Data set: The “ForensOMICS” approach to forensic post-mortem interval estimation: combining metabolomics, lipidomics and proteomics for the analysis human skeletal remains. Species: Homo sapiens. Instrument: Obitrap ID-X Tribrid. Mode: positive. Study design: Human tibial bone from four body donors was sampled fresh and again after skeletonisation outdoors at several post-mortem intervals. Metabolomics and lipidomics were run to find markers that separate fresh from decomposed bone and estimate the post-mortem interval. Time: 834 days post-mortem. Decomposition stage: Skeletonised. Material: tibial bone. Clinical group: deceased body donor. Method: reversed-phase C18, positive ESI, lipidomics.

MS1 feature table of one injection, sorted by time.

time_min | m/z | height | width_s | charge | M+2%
3.46 | 471.338 | 4.9e5 | 7 | 1 | -
3.46 | 602.489 | 9.2e5 | 7 | - | -
3.49 | 523.499 | 4.0e5 | 7 | 1 | -
3.49 | 642.112 | 1.9e5 | 11 | - | -
3.50 | 448.340 | 4.1e5 | 6 | - | -
3.50 | 651.122 | 2.4e5 | 4 | - | -
3.51 | 516.395 | 8.8e5 | 5 | 1 | -
3.51 | 447.338 | 8.3e5 | 5 | - | -
3.51 | 461.365 | 6.6e5 | 5 | 2 | -
3.51 | 708.564 | 6.0e5 | 5 | 1 | -
3.51 | 445.121 | 5.0e5 | 5 | 1 | -
3.51 | 354.280 | 3.4e5 | 4 | 1 | -
3.52 | 461.484 | 7.2e5 | 5 | 1 | -
3.52 | 691.537 | 6.6e5 | 6 | 1 | -
3.52 | 550.236 | 3.7e5 | 5 | 1 | -
3.52 | 394.332 | 2.7e5 | 6 | - | -
3.52 | 522.205 | 2.4e5 | 5 | 1 | -
3.54 | 480.426 | 4.5e5 | 6 | 1 | -
3.54 | 534.406 | 3.5e5 | 5 | - | -
3.54 | 554.463 | 3.3e5 | 6 | - | -
3.54 | 620.500 | 3.2e5 | 7 | 1 | -
3.54 | 497.425 | 2.8e5 | 8 | - | -
3.54 | 779.049 | 2.0e5 | 3 | - | -
3.55 | 580.369 | 3.8e5 | 5 | 1 | -
3.58 | 547.520 | 3.5e5 | 7 | 1 | -
3.59 | 977.611 | 2.0e5 | 7 | 1 | -
3.60 | 481.474 | 2.3e5 | 7 | - | -
3.61 | 542.411 | 2.1e5 | 6 | 1 | -
3.64 | 475.499 | 8.3e5 | 6 | 1 | -
3.64 | 710.579 | 3.3e5 | 5 | - | -
3.64 | 695.511 | 2.6e5 | 4 | - | -
3.64 | 717.522 | 2.6e5 | 8 | 1 | -
3.64 | 598.489 | 2.2e5 | 5 | - | -
3.64 | 682.548 | 2.2e5 | 6 | 1 | -
3.64 | 700.534 | 2.0e5 | 6 | - | -
3.65 | 436.400 | 4.3e5 | 13 | 1 | -
3.66 | 637.115 | 1.9e5 | 10 | - | -
3.67 | 641.778 | 2.1e5 | 5 | - | -
3.67 | 464.432 | 2.1e5 | 6 | - | -
3.70 | 378.359 | 6.9e5 | 15 | 1 | -
3.70 | 360.327 | 6.0e5 | 6 | 1 | -
3.70 | 466.411 | 5.4e5 | 6 | 1 | -
3.70 | 420.406 | 5.4e5 | 4 | - | -
3.70 | 510.437 | 5.3e5 | 6 | - | -
3.70 | 395.364 | 4.4e5 | 3 | 1 | -
3.70 | 568.401 | 3.8e5 | 4 | - | -
3.70 | 470.351 | 3.7e5 | 7 | 2 | -
3.70 | 524.375 | 3.0e5 | 15 | - | -
3.70 | 583.076 | 3.0e5 | 3 | - | -
3.70 | 480.390 | 2.8e5 | 3 | - | -
3.70 | 392.375 | 2.7e5 | 7 | - | -
3.70 | 604.505 | 2.6e5 | 12 | 1 | -
3.70 | 423.395 | 2.6e5 | 5 | - | -
3.70 | 519.712 | 2.5e5 | 7 | - | -
3.70 | 1125.827 | 2.4e5 | 10 | - | -
3.70 | 422.349 | 2.4e5 | 5 | - | -
3.70 | 946.154 | 2.4e5 | 6 | 2 | -
3.70 | 804.605 | 2.0e5 | 5 | - | -
3.70 | 524.416 | 1.9e5 | 9 | - | -
3.71 | 598.086 | 2.8e5 | 2 | 3 | -
3.71 | 636.781 | 2.7e5 | 16 | - | -
3.71 | 491.877 | 2.4e5 | 9 | - | -
3.71 | 1097.795 | 2.3e5 | 6 | - | -
3.71 | 464.374 | 2.2e5 | 7 | - | -
3.71 | 651.791 | 2.2e5 | 7 | - | -
3.71 | 558.418 | 2.1e5 | 17 | - | -
3.71 | 607.765 | 2.0e5 | 15 | - | -
3.71 | 713.010 | 2.0e5 | 8 | - | -
3.71 | 569.070 | 1.9e5 | 9 | - | -
3.73 | 391.285 | 8.1e5 | 4 | 1 | -
3.73 | 375.348 | 7.8e5 | 6 | 1 | -
3.73 | 497.354 | 3.8e5 | 4 | 1 | -
3.73 | 494.443 | 3.2e5 | 8 | - | -
3.73 | 690.997 | 2.5e5 | 9 | - | -
3.73 | 552.484 | 2.0e5 | 19 | - | -
3.73 | 1068.674 | 2.0e5 | 3 | - | -
3.74 | 1045.597 | 1.9e5 | 3 | 1 | -
3.75 | 777.573 | 6.7e5 | 5 | 1 | -
3.75 | 413.267 | 3.2e5 | 6 | 1 | -
3.75 | 1023.616 | 2.1e5 | 4 | 1 | -
3.75 | 489.515 | 1.9e5 | 6 | - | -
3.75 | 977.611 | 6.2e5 | 5 | 1 | 26
3.75 | 517.372 | 5.8e5 | 7 | - | -
3.75 | 1003.627 | 3.5e5 | 10 | 1 | -
3.75 | 955.570 | 2.1e5 | 6 | - | -
3.75 | 1029.603 | 2.0e5 | 4 | - | -
3.75 | 821.603 | 1.9e5 | 10 | - | -
3.75 | 992.649 | 1.9e5 | 3 | - | -
3.76 | 533.504 | 8.0e5 | 5 | 1 | -
3.76 | 782.497 | 2.7e5 | 7 | - | -
3.76 | 804.567 | 2.0e5 | 15 | - | -
3.76 | 516.414 | 1.8e5 | 4 | - | -
3.77 | 487.361 | 9.7e5 | 5 | - | -
3.77 | 777.512 | 8.8e5 | 4 | 1 | 15
3.77 | 999.593 | 7.6e5 | 7 | 1 | 21
3.77 | 663.465 | 6.2e5 | 8 | - | -
3.77 | 1013.627 | 5.4e5 | 5 | 1 | -
3.77 | 356.295 | 5.3e5 | 5 | 1 | -
3.77 | 501.341 | 3.1e5 | 5 | - | -
3.77 | 393.211 | 2.4e5 | 12 | - | -
3.77 | 443.299 | 2.4e5 | 7 | - | -
3.77 | 1085.753 | 2.2e5 | 9 | 1 | -
3.77 | 443.269 | 2.1e5 | 3 | - | -
3.77 | 531.352 | 1.9e5 | 7 | - | -
3.78 | 575.413 | 9.8e5 | 5 | 1 | -
3.78 | 619.439 | 8.4e5 | 5 | - | -
3.78 | 473.345 | 7.8e5 | 4 | - | -
3.78 | 429.319 | 7.8e5 | 6 | 1 | -
3.78 | 664.437 | 6.2e5 | 7 | 2 | -
3.78 | 1026.612 | 4.6e5 | 7 | - | -
3.78 | 701.519 | 4.3e5 | 5 | - | -
3.78 | 503.363 | 3.9e5 | 5 | - | -
3.78 | 617.474 | 3.7e5 | 8 | - | -
3.78 | 619.489 | 3.2e5 | 6 | - | -
3.78 | 413.288 | 3.1e5 | 6 | - | -
3.78 | 487.326 | 3.1e5 | 7 | - | -
3.78 | 738.472 | 3.1e5 | 7 | - | -
3.78 | 386.343 | 2.9e5 | 10 | - | -
3.78 | 805.012 | 2.8e5 | 5 | - | -
3.78 | 413.353 | 2.6e5 | 5 | - | -
3.78 | 501.377 | 2.6e5 | 6 | - | -
3.78 | 862.554 | 2.5e5 | 5 | - | -
3.78 | 839.570 | 2.3e5 | 7 | - | -
3.78 | 413.325 | 2.3e5 | 4 | - | -
3.78 | 953.674 | 2.3e5 | 7 | - | -
3.78 | 562.401 | 2.2e5 | 9 | - | -
3.78 | 372.384 | 2.0e5 | 4 | - | -
3.78 | 709.466 | 2.0e5 | 4 | - | -
3.79 | 393.299 | 2.6e5 | 5 | - | -
3.80 | 471.336 | 2.1e5 | 6 | - | -
3.81 | 1041.727 | 2.1e5 | 9 | - | -
3.81 | 737.503 | 1.9e5 | 9 | - | -
3.81 | 474.349 | 1.9e5 | 7 | - | -
3.82 | 399.309 | 8.6e5 | 6 | 1 | -
3.82 | 733.546 | 8.2e5 | 2 | 1 | -
3.82 | 602.489 | 7.1e5 | 6 | 1 | -
3.82 | 708.463 | 7.0e5 | 6 | 2 | -
3.82 | 651.506 | 6.6e5 | 6 | 1 | -
3.82 | 418.346 | 6.1e5 | 6 | 1 | 32
3.82 | 1025.610 | 6.1e5 | 8 | - | -
3.82 | 686.450 | 6.1e5 | 4 | 2 | -
3.82 | 730.476 | 5.5e5 | 6 | 2 | -
3.82 | 707.492 | 5.4e5 | 7 | 1 | -
3.82 | 752.489 | 5.4e5 | 3 | 2 | -
3.82 | 561.398 | 5.2e5 | 2 | - | -
3.82 | 455.371 | 5.2e5 | 6 | - | -
3.82 | 774.503 | 5.0e5 | 3 | 2 | -
3.82 | 618.482 | 4.8e5 | 8 | - | -
3.82 | 694.446 | 4.8e5 | 5 | 1 | -
3.82 | 751.518 | 4.7e5 | 7 | - | -
3.82 | 650.421 | 4.4e5 | 6 | 2 | -
3.82 | 441.298 | 4.3e5 | 7 | - | -
3.82 | 488.363 | 4.3e5 | 2 | - | -
3.82 | 642.926 | 4.1e5 | 5 | - | -
3.82 | 605.424 | 4.0e5 | 7 | - | -
3.82 | 385.294 | 4.0e5 | 2 | - | -
3.82 | 738.974 | 4.0e5 | 4 | - | -
3.82 | 716.459 | 4.0e5 | 2 | 2 | -
3.82 | 457.314 | 4.0e5 | 6 | - | -
3.82 | 796.515 | 3.9e5 | 3 | - | -
3.82 | 457.351 | 3.9e5 | 6 | - | -
3.82 | 620.410 | 3.9e5 | 7 | - | -
3.82 | 795.544 | 3.8e5 | 9 | - | -
3.82 | 818.529 | 3.6e5 | 6 | - | -
3.82 | 649.450 | 3.5e5 | 7 | - | -
3.82 | 397.330 | 3.5e5 | 6 | - | -
3.82 | 760.484 | 3.3e5 | 6 | - | -
3.82 | 545.367 | 3.2e5 | 9 | - | -
3.82 | 705.985 | 2.9e5 | 2 | - | -
3.82 | 611.450 | 2.8e5 | 5 | - | -
3.82 | 547.520 | 2.8e5 | 7 | - | -
3.82 | 841.043 | 2.8e5 | 7 | - | -
3.82 | 693.477 | 2.7e5 | 8 | - | -
3.82 | 804.510 | 2.4e5 | 6 | - | -
3.82 | 589.393 | 2.4e5 | 9 | - | -
3.82 | 1173.806 | 2.3e5 | 10 | - | -
3.82 | 382.311 | 2.3e5 | 8 | - | -
3.82 | 620.498 | 2.2e5 | 6 | - | -
3.82 | 518.375 | 2.0e5 | 7 | - | -
3.82 | 1101.747 | 1.9e5 | 7 | - | -
3.82 | 399.273 | 1.9e5 | 7 | - | -
3.82 | 355.283 | 1.8e5 | 7 | - | -
3.82 | 606.396 | 1.8e5 | 3 | - | -
3.82 | 1027.616 | 1.8e5 | 3 | - | -
3.83 | 668.532 | 3.6e5 | 7 | 1 | -
3.83 | 500.175 | 2.3e5 | 3 | - | -
3.85 | 411.244 | 2.6e5 | 8 | - | -
3.86 | 687.504 | 6.4e5 | 5 | - | -
3.86 | 592.461 | 6.0e5 | 6 | 1 | -
3.86 | 665.522 | 5.4e5 | 6 | 1 | -
3.86 | 1040.647 | 2.8e5 | 8 | - | -
3.86 | 759.538 | 2.5e5 | 5 | - | -
3.86 | 683.551 | 2.0e5 | 6 | - | -
3.86 | 754.583 | 1.9e5 | 9 | 1 | -
3.86 | 1023.616 | 1.9e5 | 5 | 1 | -
3.87 | 367.337 | 2.9e5 | 6 | 1 | -
3.87 | 696.564 | 2.8e5 | 6 | 1 | -
3.87 | 416.374 | 2.2e5 | 9 | - | -
3.87 | 1061.628 | 1.9e5 | 6 | - | -
3.87 | 569.070 | 1.8e5 | 6 | - | -
3.88 | 537.345 | 5.0e5 | 16 | 1 | -
3.88 | 433.389 | 4.7e5 | 8 | 1 | -
3.89 | 450.416 | 5.1e5 | 7 | 1 | -
3.89 | 682.548 | 4.2e5 | 6 | - | -
3.89 | 495.335 | 2.8e5 | 5 | - | -
3.90 | 497.353 | 9.6e5 | 6 | 1 | -
3.91 | 518.411 | 4.9e5 | 3 | 1 | -
3.91 | 710.579 | 4.8e5 | 5 | 1 | -
3.91 | 625.531 | 2.7e5 | 8 | - | -
3.92 | 408.280 | 3.1e5 | 6 | 1 | 83
3.93 | 515.364 | 9.1e5 | 7 | 1 | -
3.93 | 736.595 | 7.3e5 | 6 | 1 | 16
3.93 | 691.537 | 4.5e5 | 8 | 1 | -
3.93 | 1027.644 | 3.4e5 | 7 | - | -
3.93 | 453.338 | 2.9e5 | 4 | - | -
3.93 | 640.551 | 2.6e5 | 5 | - | -
3.93 | 455.335 | 2.3e5 | 3 | - | -
3.93 | 478.447 | 1.8e5 | 7 | - | -
3.93 | 782.614 | 1.8e5 | 10 | 1 | -
3.94 | 708.564 | 5.9e5 | 7 | 1 | -
3.94 | 636.487 | 4.9e5 | 7 | - | -
3.94 | 1016.618 | 4.1e5 | 6 | - | -
3.97 | 977.611 | 2.4e5 | 6 | - | -
3.98 | 503.364 | 5.1e5 | 7 | - | -
3.98 | 1081.596 | 3.9e5 | 6 | 1 | 45
3.98 | 1008.653 | 3.1e5 | 5 | 1 | -
3.98 | 518.376 | 3.0e5 | 8 | - | -
3.98 | 1029.584 | 2.6e5 | 5 | 1 | -
3.98 | 999.593 | 2.5e5 | 7 | 1 | 30
3.98 | 473.319 | 2.1e5 | 7 | - | -
3.98 | 1028.648 | 2.1e5 | 8 | - | -
3.98 | 1005.663 | 2.0e5 | 9 | - | -
3.98 | 366.317 | 2.0e5 | 6 | - | -
3.99 | 396.233 | 2.2e5 | 3 | - | -
3.99 | 544.427 | 1.8e5 | 6 | - | -
4.01 | 508.458 | 9.7e5 | 10 | - | -
4.01 | 534.371 | 7.3e5 | 6 | 1 | -
4.01 | 489.314 | 4.5e5 | 6 | 1 | -
4.02 | 561.535 | 6.4e5 | 7 | 1 | -
4.02 | 583.745 | 1.8e5 | 4 | - | -
4.03 | 680.540 | 8.2e5 | 7 | 1 | -
4.03 | 600.395 | 4.5e5 | 6 | 1 | -
4.03 | 562.437 | 2.2e5 | 5 | 1 | -
4.04 | 701.519 | 4.0e5 | 7 | - | -
4.04 | 509.461 | 2.9e5 | 9 | - | -
4.04 | 1002.699 | 2.4e5 | 4 | 1 | -
4.07 | 384.327 | 3.8e5 | 7 | - | -
4.07 | 622.105 | 3.7e5 | 11 | - | -
4.07 | 558.406 | 3.1e5 | 6 | 1 | -
4.07 | 536.489 | 2.4e5 | 6 | - | -
4.07 | 542.411 | 2.0e5 | 4 | - | -
4.10 | 469.322 | 9.9e5 | 6 | 1 | -
4.10 | 513.348 | 8.2e5 | 6 | 1 | -
4.10 | 497.354 | 6.9e5 | 6 | 1 | -
4.10 | 753.624 | 2.1e5 | 11 | - | -
4.11 | 515.364 | 7.8e5 | 7 | 1 | -
4.11 | 560.421 | 4.8e5 | 6 | 1 | -
4.11 | 924.140 | 2.9e5 | 18 | - | -
4.11 | 459.303 | 2.6e5 | 7 | 1 | -
4.11 | 476.330 | 2.4e5 | 6 | - | -
4.12 | 612.428 | 2.2e5 | 11 | - | -
4.14 | 923.638 | 2.1e5 | 6 | - | -
4.14 | 436.401 | 1.9e5 | 10 | - | -
4.15 | 706.556 | 7.8e5 | 9 | 1 | -
4.15 | 778.642 | 3.2e5 | 7 | 1 | -
4.15 | 864.624 | 2.6e5 | 5 | - | -
4.16 | 422.385 | 9.9e5 | 6 | 1 | -
4.16 | 466.411 | 7.7e5 | 6 | - | -
4.16 | 378.359 | 7.0e5 | 6 | 1 | -
4.16 | 510.437 | 5.9e5 | 6 | 1 | -
4.16 | 364.343 | 5.5e5 | 8 | 1 | -
4.16 | 977.701 | 5.5e5 | 7 | 1 | 27
4.16 | 1022.758 | 4.9e5 | 13 | 1 | -
4.16 | 727.534 | 4.6e5 | 8 | 1 | -
4.16 | 553.726 | 4.2e5 | 7 | 3 | -
4.16 | 396.348 | 4.1e5 | 5 | 1 | -
4.16 | 636.446 | 3.9e5 | 2 | 3 | -
4.16 | 436.364 | 3.2e5 | 10 | - | -
4.16 | 673.495 | 3.2e5 | 6 | 1 | -
4.16 | 717.522 | 3.1e5 | 5 | - | -
4.16 | 598.454 | 3.1e5 | 6 | - | -
4.16 | 470.351 | 2.9e5 | 8 | 2 | -
4.16 | 541.451 | 2.9e5 | 4 | - | -
4.16 | 480.390 | 2.8e5 | 6 | - | -
4.16 | 528.407 | 2.8e5 | 6 | - | -
4.16 | 994.729 | 2.7e5 | 3 | 1 | -
4.16 | 602.944 | 2.5e5 | 5 | - | -
4.16 | 593.089 | 2.5e5 | 7 | - | -
4.16 | 476.307 | 2.3e5 | 10 | - | -
4.16 | 629.503 | 2.3e5 | 8 | - | -
4.16 | 700.557 | 2.2e5 | 6 | - | -
4.16 | 744.584 | 2.2e5 | 5 | - | -
4.16 | 392.375 | 2.1e5 | 7 | - | -
4.16 | 483.879 | 2.0e5 | 12 | - | -
4.16 | 575.551 | 1.9e5 | 3 | - | -
4.16 | 569.070 | 1.8e5 | 19 | - | -
4.16 | 613.096 | 1.8e5 | 5 | - | -
4.16 | 554.463 | 4.2e5 | 9 | - | -
4.16 | 920.687 | 4.0e5 | 6 | - | -
4.16 | 598.489 | 2.8e5 | 6 | - | -
4.16 | 1125.827 | 2.6e5 | 14 | - | -
4.16 | 951.685 | 1.9e5 | 3 | 1 | -
4.16 | 996.742 | 1.9e5 | 6 | - | -
4.17 | 519.712 | 2.2e5 | 7 | - | -
4.18 | 495.338 | 2.6e5 | 7 | - | -
4.21 | 1005.643 | 5.7e5 | 7 | 1 | 34
4.22 | 1027.625 | 4.0e5 | 7 | 1 | -
4.22 | 620.492 | 3.3e5 | 11 | 1 | -
4.22 | 1015.615 | 2.6e5 | 7 | - | -
4.23 | 1050.700 | 7.4e5 | 5 | 1 | 23
4.23 | 514.377 | 2.8e5 | 3 | - | -
4.23 | 513.843 | 2.0e5 | 4 | - | -
4.25 | 1063.703 | 4.6e5 | 5 | - | -
4.25 | 1017.642 | 3.8e5 | 7 | 1 | -
4.25 | 1040.628 | 2.7e5 | 6 | - | -
4.25 | 596.526 | 1.8e5 | 4 | - | -
4.26 | 637.115 | 2.0e5 | 7 | - | -
4.27 | 804.264 | 9.1e5 | 7 | - | -
4.27 | 805.264 | 8.3e5 | 6 | 1 | 42
4.27 | 1062.700 | 4.5e5 | 6 | - | -
4.27 | 1039.625 | 2.8e5 | 6 | - | -
4.27 | 648.541 | 2.7e5 | 5 | - | -
4.27 | 1064.709 | 1.8e5 | 6 | - | -
4.28 | 552.484 | 7.4e5 | 4 | 1 | -
4.28 | 715.535 | 5.4e5 | 6 | - | -
4.28 | 596.223 | 5.1e5 | 5 | 1 | 41
4.28 | 622.541 | 4.1e5 | 5 | 1 | -
4.28 | 999.683 | 3.8e5 | 12 | 1 | 19
4.28 | 767.639 | 2.6e5 | 8 | - | -
4.28 | 673.529 | 2.1e5 | 15 | - | -
4.29 | 624.255 | 2.8e5 | 3 | 1 | -
4.33 | 741.551 | 5.1e5 | 7 | 1 | -
4.33 | 624.541 | 4.9e5 | 8 | 1 | -
4.33 | 792.658 | 4.1e5 | 7 | 1 | -
4.33 | 822.573 | 2.6e5 | 23 | - | -
4.33 | 499.370 | 2.2e5 | 8 | - | -
4.35 | 487.333 | 2.0e5 | 5 | - | -
4.36 | 475.369 | 3.6e5 | 5 | 1 | -
4.36 | 544.427 | 3.5e5 | 6 | 1 | -
4.36 | 448.339 | 3.0e5 | 10 | - | -
4.36 | 865.596 | 2.6e5 | 11 | 1 | -
4.36 | 622.440 | 2.3e5 | 4 | - | -
4.36 | 564.073 | 1.8e5 | 4 | - | -
4.37 | 598.489 | 2.9e5 | 5 | 1 | -
4.41 | 603.493 | 2.6e5 | 7 | - | -
4.43 | 508.458 | 7.0e5 | 5 | 1 | -
4.43 | 602.489 | 6.4e5 | 7 | - | -
4.43 | 536.489 | 2.7e5 | 5 | 1 | -
4.43 | 511.440 | 2.1e5 | 24 | - | -
4.44 | 524.453 | 2.1e5 | 16 | - | -
4.46 | 603.583 | 1.9e5 | 6 | 1 | -
4.46 | 379.362 | 1.9e5 | 26 | - | -
4.50 | 1005.643 | 4.1e5 | 9 | 1 | -
4.50 | 366.317 | 2.7e5 | 7 | - | -
4.50 | 682.583 | 2.7e5 | 9 | - | -
4.52 | 495.489 | 2.3e5 | 6 | - | -
4.54 | 464.374 | 5.4e5 | 22 | 1 | -
4.54 | 535.902 | 4.9e5 | 47 | - | -
4.54 | 419.317 | 3.3e5 | 29 | 1 | -
4.54 | 422.349 | 3.0e5 | 19 | - | -
4.54 | 705.514 | 2.5e5 | 3 | - | -
4.54 | 695.511 | 2.4e5 | 4 | - | -
4.54 | 467.414 | 2.3e5 | 8 | - | -
4.54 | 524.416 | 2.2e5 | 12 | - | -
4.54 | 528.438 | 2.0e5 | 3 | - | -
4.55 | 550.348 | 8.8e5 | 6 | 1 | -
4.55 | 360.324 | 3.5e5 | 5 | - | -
4.55 | 539.719 | 2.2e5 | 10 | - | -
4.56 | 675.677 | 3.0e5 | 3 | 1 | -
4.57 | 554.463 | 4.5e5 | 12 | - | -
4.57 | 505.291 | 3.5e5 | 5 | - | -
4.57 | 453.399 | 2.8e5 | 4 | - | -
4.57 | 487.361 | 2.4e5 | 6 | - | -
4.57 | 837.092 | 2.4e5 | 3 | - | -
4.57 | 583.411 | 2.3e5 | 48 | 3 | -
4.57 | 568.479 | 2.1e5 | 4 | - | -
4.57 | 399.309 | 2.1e5 | 3 | - | -
4.57 | 429.319 | 1.9e5 | 10 | - | -
4.60 | 469.362 | 2.6e5 | 28 | 1 | -
4.62 | 464.432 | 4.5e5 | 5 | 1 | -
4.62 | 492.463 | 2.7e5 | 5 | - | -
4.63 | 749.039 | 3.9e5 | 12 | - | -
4.63 | 519.378 | 3.6e5 | 5 | 1 | 30
4.63 | 651.122 | 3.0e5 | 4 | - | -
4.63 | 592.494 | 2.5e5 | 8 | 1 | -
4.63 | 642.515 | 2.2e5 | 6 | - | -
4.66 | 388.359 | 2.8e5 | 6 | - | -
4.66 | 448.437 | 2.5e5 | 7 | - | -
4.67 | 403.379 | 2.4e5 | 13 | - | -
4.68 | 519.043 | 2.9e5 | 7 | - | -
4.73 | 1064.729 | 3.3e5 | 4 | 1 | -
4.73 | 1076.717 | 2.9e5 | 4 | - | -
4.73 | 1090.753 | 2.3e5 | 4 | 1 | -
4.77 | 858.101 | 9.7e5 | 3 | 2 | -
4.77 | 663.465 | 9.7e5 | 2 | 1 | -
4.77 | 1067.676 | 9.3e5 | 2 | 1 | 21
4.77 | 992.745 | 9.3e5 | 2 | 1 | -
4.77 | 1036.772 | 8.8e5 | 4 | 1 | 17
4.77 | 1053.642 | 8.4e5 | 3 | 1 | 40
4.77 | 1080.798 | 8.1e5 | 3 | 1 | 17
